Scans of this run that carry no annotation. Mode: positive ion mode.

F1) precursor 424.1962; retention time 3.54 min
ions = [(113.021,2),(124.075,14),(138.091,4),(167.062,2),(180.102,100),(181.102,9),(182.101,2),(208.098,3),(292.115,2),(303.170,17),(304.177,3),(369.136,2)]

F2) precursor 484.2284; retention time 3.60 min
ions = [(74.024,3),(84.045,3),(95.085,16),(109.101,4),(110.062,3),(111.122,3),(112.112,55),(113.095,15),(123.080,4),(127.113,4),(130.122,5),(139.077,3),(157.080,3),(158.117,100),(159.120,16),(176.128,36),(177.132,3),(180.100,13),(194.118,3),(195.118,3),(208.093,2),(212.131,3),(217.092,3),(230.138,7),(240.120,15),(249.163,2),(258.134,22),(259.132,4),(274.125,3),(310.095,5),(316.106,2),(338.088,8),(356.100,10),(357.110,3),(408.185,3),(466.208,3)]

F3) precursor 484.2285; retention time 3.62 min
ions = [(69.070,5),(85.063,5),(96.082,4),(99.043,4),(109.101,4),(110.066,4),(112.111,69),(113.095,12),(113.115,8),(114.099,5),(120.082,4),(123.080,16),(124.077,5),(130.124,10),(139.075,5),(157.086,6),(158.117,100),(159.120,7),(166.085,5),(176.128,17),(179.088,5),(180.102,18),(230.141,8),(240.124,11),(249.111,6),(258.135,31),(303.055,4),(303.171,5),(338.089,6),(356.103,22),(357.103,4),(361.118,5),(368.066,4),(403.129,4),(438.297,4),(471.220,6)]

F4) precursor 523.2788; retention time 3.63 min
ions = [(130.087,4),(133.087,4),(156.077,5),(180.104,4),(219.063,3),(239.144,3),(282.167,3),(283.079,3),(365.058,3),(386.402,4),(393.216,5),(394.134,3),(445.435,3),(505.153,6),(520.173,4),(520.266,4),(520.769,4),(521.137,7),(521.263,5),(523.272,100)]

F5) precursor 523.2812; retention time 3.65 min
ions = [(84.042,26),(86.096,22),(129.102,23),(133.086,30),(166.083,32),(172.123,25),(180.104,46),(301.165,21),(343.663,25),(356.433,21),(389.092,23),(392.991,23),(395.029,21),(395.205,29),(445.236,24),(447.179,22),(455.656,23),(461.723,21),(476.117,28),(477.129,32),(484.023,22),(485.191,22),(520.264,100),(520.765,46),(521.143,53),(521.209,33),(521.762,22)]

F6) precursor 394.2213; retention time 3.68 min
ions = [(93.068,11),(124.077,22),(129.100,5),(138.091,11),(162.096,7),(180.100,100),(196.083,5),(287.081,5),(288.080,6),(303.169,7),(315.150,4)]

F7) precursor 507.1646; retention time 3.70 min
ions = [(86.095,5),(123.045,7),(124.074,5),(131.002,6),(179.070,4),(180.099,5),(199.065,6),(219.092,7),(228.969,5),(267.056,4),(273.102,4),(276.104,6),(283.080,12),(299.077,7),(301.097,4),(308.990,4),(317.035,5),(319.108,4),(323.113,6),(335.049,7),(337.072,4),(341.071,4),(345.121,4),(368.126,17),(369.060,6),(374.178,4),(375.142,4),(381.050,4),(382.148,16),(383.064,6),(383.147,5),(401.084,7),(489.144,6),(493.149,4),(504.179,100),(505.184,53)]

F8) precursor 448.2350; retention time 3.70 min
ions = [(81.068,9),(107.084,14),(124.077,16),(125.096,100),(127.111,12),(166.082,8),(175.027,11),(180.101,24),(208.069,8),(323.130,15),(324.102,21),(325.144,16),(335.104,14),(339.120,12),(341.139,22),(342.143,20),(344.158,15),(352.093,9),(359.152,13),(361.166,11),(365.097,49),(366.133,9),(377.170,15),(381.047,9),(383.112,29),(387.149,10),(405.161,19),(406.165,8),(409.114,11),(413.182,12),(423.167,23),(428.161,24),(429.182,10),(433.187,13),(441.175,16),(446.181,93)]

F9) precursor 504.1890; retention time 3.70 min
ions = [(84.080,41),(107.083,27),(123.044,48),(124.077,20),(134.097,26),(155.040,20),(173.049,23),(180.102,79),(199.065,31),(201.075,30),(212.088,19),(219.090,31),(228.966,19),(237.093,18),(267.107,23),(271.090,21),(274.093,20),(281.066,53),(299.081,38),(301.098,35),(317.084,23),(323.120,25),(363.045,32),(365.058,22),(368.128,100),(369.129,22),(381.050,36),(382.144,76),(383.065,26),(383.148,34),(399.070,22),(457.176,20),(468.447,19),(487.136,24),(489.144,22),(501.255,30)]

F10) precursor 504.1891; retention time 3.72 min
ions = [(84.079,38),(86.096,29),(127.114,34),(143.105,23),(170.060,47),(180.104,46),(187.140,33),(191.058,31),(199.063,30),(217.072,31),(219.085,45),(231.120,27),(238.077,27),(244.058,22),(253.105,25),(257.090,28),(276.100,39),(281.072,43),(289.102,25),(299.077,50),(301.096,35),(303.172,27),(304.202,24),(317.041,27),(319.108,34),(320.127,45),(335.058,30),(353.209,24),(368.124,100),(369.141,32),(382.140,54),(399.064,28),(400.130,23),(435.095,27),(454.198,23),(488.140,34)]

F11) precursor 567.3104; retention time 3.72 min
ions = [(89.060,59),(130.087,22),(133.086,28),(153.056,23),(217.108,28),(266.905,24),(303.172,42),(304.175,27),(396.138,100),(507.148,37),(509.176,24),(523.152,41),(524.211,26),(551.206,22),(564.294,97),(564.786,73),(565.292,37),(565.727,24)]

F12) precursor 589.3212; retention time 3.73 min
ions = [(126.054,52),(155.024,46),(180.101,53),(283.171,54),(291.170,48),(292.097,58),(300.076,47),(303.167,81),(429.221,48),(513.132,56),(532.117,47),(555.983,48),(586.253,56),(586.301,100),(587.216,68),(587.256,48),(587.310,82)]

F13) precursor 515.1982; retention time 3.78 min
ions = [(86.098,11),(109.098,9),(111.116,8),(180.101,19),(198.965,64),(206.126,8),(209.019,8),(211.127,7),(224.942,22),(242.956,80),(244.953,9),(262.091,6),(273.163,7),(287.087,9),(289.097,19),(303.171,10),(325.069,10),(331.130,8),(343.080,39),(369.059,52),(371.075,65),(373.087,7),(385.049,8),(387.070,75),(388.081,9),(390.190,7),(391.195,9),(411.167,8),(512.177,7),(513.172,100)]

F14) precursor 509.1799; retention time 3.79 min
ions = [(110.976,19),(180.100,38),(183.068,52),(192.947,57),(201.079,68),(203.094,13),(210.959,30),(219.091,62),(221.106,24),(228.969,24),(237.085,13),(237.103,19),(255.090,24),(265.105,23),(266.109,12),(273.101,60),(281.070,31),(283.085,27),(291.112,16),(299.080,100),(301.097,38),(317.092,33),(319.105,29),(327.182,19),(337.062,46),(345.195,12),(355.076,60),(363.041,16),(365.058,14),(369.059,15),(381.053,39),(383.068,20),(387.068,16),(401.073,14),(427.198,30),(507.159,44)]

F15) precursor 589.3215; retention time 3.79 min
ions = [(133.085,77),(165.086,21),(175.097,30),(180.100,51),(214.162,20),(217.105,21),(237.103,25),(261.142,26),(296.156,21),(303.170,42),(332.163,25),(490.289,23),(526.178,23),(586.054,31),(586.301,86),(586.808,100),(587.224,30),(587.307,43)]

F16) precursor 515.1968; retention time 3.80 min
ions = [(84.079,4),(128.069,4),(163.087,5),(166.086,5),(167.088,4),(170.059,4),(180.099,13),(198.965,39),(242.952,35),(244.954,5),(287.099,7),(289.098,5),(296.991,4),(305.103,4),(332.025,4),(343.081,27),(343.163,3),(364.100,4),(367.065,4),(369.059,14),(370.062,6),(371.072,39),(372.071,4),(373.077,3),(385.071,4),(387.071,37),(388.076,5),(388.183,14),(391.197,4),(441.189,4),(495.181,3),(496.295,3),(512.166,4),(512.240,4),(513.171,46),(515.189,100)]

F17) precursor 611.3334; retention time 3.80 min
ions = [(87.043,2),(89.060,5),(99.038,3),(133.087,5),(177.112,4),(180.100,4),(303.173,3),(305.159,4),(327.203,3),(331.177,3),(437.230,2),(466.654,2),(509.190,2),(578.261,3),(608.318,21),(608.821,12),(609.268,3),(609.318,10),(611.325,100)]

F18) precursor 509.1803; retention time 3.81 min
ions = [(109.103,10),(110.974,17),(183.069,34),(185.084,13),(192.947,26),(198.964,14),(201.080,84),(203.092,15),(210.959,19),(219.090,88),(228.969,20),(237.079,17),(237.099,24),(242.955,24),(255.091,29),(273.101,51),(280.116,26),(281.070,39),(283.087,17),(291.113,15),(299.080,100),(300.082,20),(301.096,40),(317.094,42),(319.049,10),(319.107,17),(327.182,14),(337.064,50),(355.074,71),(357.073,11),(363.043,20),(369.057,11),(381.052,43),(399.065,21),(427.198,15),(507.157,80)]

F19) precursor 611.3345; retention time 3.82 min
ions = [(133.084,23),(156.078,9),(177.111,11),(180.100,14),(303.172,26),(375.194,9),(393.207,21),(511.166,8),(530.977,10),(593.296,9),(608.202,10),(608.315,100),(608.825,17),(609.263,20),(609.313,27),(609.369,9),(609.825,15)]

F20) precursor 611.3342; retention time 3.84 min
ions = [(86.098,15),(89.059,51),(133.086,24),(137.056,15),(177.112,20),(180.101,11),(181.101,13),(243.125,11),(261.128,12),(283.174,10),(303.169,13),(430.336,12),(434.216,10),(437.236,15),(505.961,10),(507.150,15),(509.170,15),(594.322,10),(600.337,10),(608.313,100),(608.821,55),(609.319,47)]

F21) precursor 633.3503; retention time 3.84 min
ions = [(89.061,12),(116.067,18),(133.085,43),(155.068,18),(166.083,25),(243.120,15),(301.158,13),(303.171,24),(331.177,23),(437.241,12),(471.250,16),(507.155,14),(509.153,25),(512.177,17),(515.194,14),(519.246,13),(525.293,13),(535.165,15),(538.286,13),(544.717,12),(622.349,14),(630.332,100),(630.831,67),(631.321,20),(631.831,18)]

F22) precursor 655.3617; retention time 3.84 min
ions = [(177.112,29),(239.997,25),(303.172,50),(378.142,23),(392.145,26),(393.210,35),(406.209,22),(432.414,24),(509.185,25),(535.187,27),(585.204,25),(652.347,81),(652.846,100),(653.230,36)]

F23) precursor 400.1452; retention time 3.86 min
ions = [(124.076,4),(166.084,4),(193.055,4),(194.069,3),(196.123,3),(206.073,4),(209.089,3),(238.076,3),(255.061,3),(263.068,5),(264.072,7),(267.085,3),(268.067,3),(277.047,5),(278.056,5),(280.073,5),(283.099,4),(290.056,3),(293.079,12),(294.083,4),(295.059,5),(306.047,4),(306.092,3),(308.066,9),(309.072,5),(310.082,8),(320.070,4),(321.076,6),(325.070,5),(325.104,3),(336.058,7),(339.088,4),(351.084,12),(352.100,3),(369.097,100),(370.100,28)]

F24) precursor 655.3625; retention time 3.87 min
ions = [(86.093,32),(89.059,66),(133.085,30),(177.108,55),(180.102,46),(183.149,30),(195.122,40),(301.100,31),(506.249,31),(507.164,31),(507.266,37),(516.197,32),(532.226,45),(562.646,38),(622.028,36),(644.360,31),(652.345,100),(652.843,66),(653.340,53)]

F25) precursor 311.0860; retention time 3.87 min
ions = [(65.039,3),(80.050,5),(92.049,27),(93.054,4),(108.044,56),(109.046,6),(110.061,5),(125.056,4),(126.065,3),(127.050,5),(141.053,10),(154.061,11),(155.068,5),(156.011,27),(156.076,100),(157.080,5),(172.053,2),(173.058,13),(218.022,6),(230.078,4),(245.102,6)]

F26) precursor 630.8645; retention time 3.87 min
ions = [(128.075,24),(133.086,72),(177.110,100),(254.144,27),(303.176,49),(304.177,34),(305.155,25),(393.204,38),(397.267,25),(437.229,25),(459.748,23),(475.102,24),(509.171,73),(509.272,24),(511.162,33),(525.284,27),(526.798,26),(531.518,24),(616.637,24),(622.353,25)]

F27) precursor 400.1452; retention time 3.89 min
ions = [(77.038,4),(91.057,5),(99.010,4),(120.083,5),(138.059,4),(193.037,4),(196.108,4),(209.042,4),(221.059,5),(222.062,4),(253.101,5),(263.071,9),(275.139,4),(278.056,4),(279.072,4),(280.070,7),(281.046,4),(293.044,5),(293.080,4),(293.154,5),(295.064,8),(295.094,5),(296.067,8),(305.980,5),(307.062,6),(309.079,4),(311.080,7),(325.072,5),(336.062,9),(342.920,4),(351.086,12),(352.093,6),(369.097,100),(370.103,16),(370.213,4),(371.096,7)]

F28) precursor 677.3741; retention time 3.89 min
ions = [(89.058,43),(133.085,80),(136.076,41),(175.096,39),(311.078,33),(352.220,36),(490.196,36),(525.288,33),(551.276,31),(667.255,29),(668.741,31),(669.264,30),(674.323,32),(674.361,57),(674.863,100),(674.935,29),(675.327,44),(675.368,64)]

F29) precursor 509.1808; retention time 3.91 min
ions = [(112.076,16),(180.100,16),(192.949,45),(199.096,22),(201.080,33),(210.958,38),(219.091,64),(221.104,31),(228.970,35),(237.100,15),(246.978,13),(255.090,27),(273.101,26),(281.068,25),(283.084,33),(284.089,15),(299.080,100),(300.079,20),(301.097,44),(317.093,74),(319.060,16),(319.109,31),(321.065,17),(329.198,18),(339.076,21),(355.072,19),(357.089,27),(381.052,30),(383.067,19),(387.213,14),(396.327,21),(399.063,45),(410.309,14),(427.203,27),(494.295,32),(507.152,26)]

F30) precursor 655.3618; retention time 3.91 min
ions = [(87.043,4),(89.060,7),(133.086,15),(135.090,3),(141.066,4),(188.102,3),(239.152,3),(261.132,3),(262.137,5),(303.168,5),(305.159,3),(337.111,3),(341.132,3),(371.234,5),(438.233,3),(504.162,3),(509.169,4),(511.745,3),(531.253,3),(538.143,3),(539.786,3),(543.296,3),(565.274,3),(569.315,3),(645.367,3),(652.345,17),(652.836,14),(653.250,5),(653.294,4),(653.335,7),(655.352,100)]

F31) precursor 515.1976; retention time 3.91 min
ions = [(127.038,15),(136.076,14),(137.062,17),(161.132,22),(176.103,12),(198.966,68),(223.081,13),(223.129,16),(224.938,13),(229.161,14),(242.956,62),(289.102,16),(305.129,12),(319.106,19),(327.086,54),(327.187,13),(329.097,12),(343.085,23),(369.056,18),(371.075,100),(382.129,19),(382.233,12),(386.181,12),(387.068,44),(390.162,12),(396.325,42),(397.321,15),(398.335,16),(403.013,14),(414.334,35),(415.341,12),(494.290,54),(495.303,20),(512.179,14),(513.168,48),(513.272,11)]

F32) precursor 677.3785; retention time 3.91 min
ions = [(89.058,21),(133.086,49),(168.106,17),(248.140,17),(261.126,26),(405.205,23),(493.262,19),(553.193,17),(605.760,21),(617.782,17),(630.131,18),(659.332,16),(666.370,18),(667.375,18),(674.306,29),(674.352,100),(674.858,60),(675.280,26),(675.349,22),(675.857,36)]

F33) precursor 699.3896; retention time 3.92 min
ions = [(87.041,5),(311.081,5),(313.010,5),(319.169,5),(342.166,5),(509.182,6),(644.026,12),(661.387,5),(664.277,5),(667.260,6),(696.368,6),(696.876,11),(697.271,7),(699.379,100)]

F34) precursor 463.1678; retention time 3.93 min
ions = [(69.069,6),(85.086,3),(107.086,5),(115.074,5),(124.076,7),(130.086,4),(137.057,100),(138.058,7),(145.967,4),(149.024,5),(151.973,3),(155.060,4),(156.076,4),(164.068,3),(166.087,5),(169.123,4),(179.091,5),(180.102,25),(181.104,5),(194.025,4),(202.961,4),(209.079,4),(220.970,16),(223.117,7),(233.116,4),(237.073,79),(238.080,6),(251.125,46),(252.128,16),(253.069,6),(258.106,4),(287.058,5),(303.172,4),(317.032,9),(361.106,4),(461.294,9)]

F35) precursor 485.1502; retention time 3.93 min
ions = [(69.071,5),(91.054,6),(95.087,12),(97.102,5),(110.071,22),(113.096,38),(114.098,8),(115.074,5),(116.071,4),(124.074,12),(156.076,21),(180.101,19),(191.103,5),(195.064,11),(198.966,55),(202.081,6),(211.135,9),(224.946,11),(242.954,48),(243.956,8),(244.947,6),(275.050,5),(290.183,4),(321.124,6),(325.149,8),(327.087,36),(337.012,7),(339.014,7),(349.148,6),(353.065,14),(354.070,6),(357.022,100),(358.025,13),(371.072,30),(438.286,5),(440.308,6)]

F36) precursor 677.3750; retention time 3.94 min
ions = [(73.029,19),(89.059,21),(133.084,60),(155.068,17),(177.112,29),(195.120,18),(261.126,16),(303.165,21),(304.180,15),(375.207,15),(393.211,47),(471.272,14),(479.133,24),(485.143,19),(503.886,14),(511.289,25),(512.296,19),(666.373,24),(674.228,16),(674.275,19),(674.356,100),(674.862,95),(675.375,40)]

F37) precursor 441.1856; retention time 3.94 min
ions = [(69.070,38),(70.073,7),(73.065,15),(79.055,4),(84.081,4),(97.063,24),(111.117,19),(115.074,100),(116.077,10),(124.074,5),(171.087,4),(180.102,5),(225.087,4),(246.087,4)]

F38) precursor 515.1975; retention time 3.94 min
ions = [(128.986,18),(164.073,14),(176.107,13),(198.966,100),(200.961,13),(203.091,26),(210.960,26),(219.087,20),(221.102,13),(231.954,13),(234.111,63),(242.959,61),(283.093,13),(285.054,13),(301.100,13),(302.170,12),(305.055,15),(319.106,22),(325.067,37),(327.082,47),(334.084,14),(339.075,19),(357.090,12),(365.054,12),(369.054,33),(369.138,12),(371.074,66),(387.068,29),(396.325,23),(397.147,19),(415.160,13),(472.880,13),(479.129,23),(497.140,45),(513.181,51),(513.284,15)]

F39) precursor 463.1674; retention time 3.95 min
ions = [(69.069,4),(109.098,5),(113.007,4),(120.080,3),(124.076,9),(131.018,4),(133.101,5),(137.056,100),(138.059,5),(155.068,13),(180.101,37),(181.067,4),(181.102,4),(193.121,4),(202.963,14),(212.074,4),(214.105,3),(220.973,15),(233.118,5),(237.072,90),(238.077,15),(249.039,3),(249.108,6),(251.126,59),(252.075,3),(252.127,16),(253.073,9),(265.115,4),(302.888,4),(303.172,5),(317.029,15),(331.081,5),(336.098,3),(343.085,4),(364.112,3),(461.306,4)]

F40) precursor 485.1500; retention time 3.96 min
ions = [(69.069,7),(95.085,20),(110.071,19),(113.095,31),(114.101,7),(115.073,7),(120.079,6),(125.095,8),(127.112,10),(153.104,7),(156.078,12),(156.140,13),(166.085,10),(177.053,9),(180.105,9),(198.966,72),(202.077,7),(224.946,14),(242.954,56),(243.964,6),(275.046,10),(276.088,6),(289.100,16),(309.072,8),(313.033,48),(314.034,12),(327.084,51),(357.023,100),(358.024,9),(359.028,12),(371.070,42),(372.078,12),(373.076,9),(438.298,6),(483.129,9),(483.188,6)]

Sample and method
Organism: Homo sapiens
Mass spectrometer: maXis
Preparation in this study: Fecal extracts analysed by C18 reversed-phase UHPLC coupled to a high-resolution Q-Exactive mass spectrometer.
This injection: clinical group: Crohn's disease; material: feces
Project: IBD Severity Part 2 Human Samples
